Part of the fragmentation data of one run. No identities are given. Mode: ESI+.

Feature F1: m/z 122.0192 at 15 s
peak;m/z;int
1;56.9652;1
2;62.9296;6
3;78.9974;3
4;79.0183;3
5;80.9305;2
6;84.9599;39
7;93.0699;1
8;95.0491;2
9;97.0077;22
10;99.0037;2
11;100.0246;9
12;102.9704;7
13;104.0082;2
14;116.9662;2
15;120.0235;2
16;122.0193;100

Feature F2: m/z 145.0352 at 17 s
peak;m/z;int
1;59.9410;4
2;84.9599;90
3;97.0078;7
4;102.9704;18
5;104.0089;4
6;115.9544;3
7;120.9805;6
8;121.9662;15
9;122.0194;100
10;126.9554;3
11;133.9648;5

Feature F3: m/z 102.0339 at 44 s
peak;m/z;int
1;56.9653;20
2;60.0449;4
3;71.9523;15
4;74.0605;4
5;84.9599;100
6;97.0077;9

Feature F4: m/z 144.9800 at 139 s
peak;m/z;int
1;62.9295;17
2;103.9557;11
3;121.9663;100
4;144.9823;5

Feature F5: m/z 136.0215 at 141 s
peak;m/z;int
1;53.9982;3
2;58.9969;3
3;70.9422;3
4;88.0861;3
5;91.0540;3
6;94.0655;3
7;105.0696;3
8;107.0855;7
9;111.9687;3
10;136.0217;100

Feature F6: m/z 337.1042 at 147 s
peak;m/z;int
1;56.0394;2
2;58.9600;2
3;64.9776;22
4;80.9480;4
5;90.9767;4
6;200.9525;7
7;337.1078;100

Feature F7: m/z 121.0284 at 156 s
peak;m/z;int
1;80.9483;92
2;107.0727;24
3;121.0292;100

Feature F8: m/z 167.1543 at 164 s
peak;m/z;int
1;84.9457;19
2;102.9564;19
3;116.9724;10
4;125.0827;4
5;125.9727;15
6;126.0664;6
7;149.0238;6
8;150.0662;5
9;158.0434;3
10;167.1544;100

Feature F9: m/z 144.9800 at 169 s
peak;m/z;int
1;62.9295;19
2;103.9556;11
3;121.9662;100
4;144.9822;5

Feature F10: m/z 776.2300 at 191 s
peak;m/z;int
1;73.0472;40
2;91.0575;100
3;149.0453;7
4;167.0556;30
5;223.0643;29
6;225.0436;25
7;239.0946;4
8;268.9797;4
9;281.0512;15
10;283.0314;4
11;285.0094;42
12;297.0821;8
13;299.0616;70
14;355.0706;81
15;356.0694;12
16;359.0281;49
17;371.1021;25
18;373.0777;4
19;429.0878;14
20;445.1221;4

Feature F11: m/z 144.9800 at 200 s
peak;m/z;int
1;62.9295;17
2;103.9557;12
3;121.9663;100
4;144.9825;6

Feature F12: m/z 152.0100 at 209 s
peak;m/z;int
1;78.9994;6
2;88.0044;100
3;89.0020;18
4;97.0097;53
5;98.0074;8
6;100.0145;11
7;106.0151;5
8;111.0203;15
9;115.9642;18
10;133.9746;14
11;138.9801;10

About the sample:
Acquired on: Q Exactive
Sample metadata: run type: blank
Data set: ONR Primary - Rat - fecal
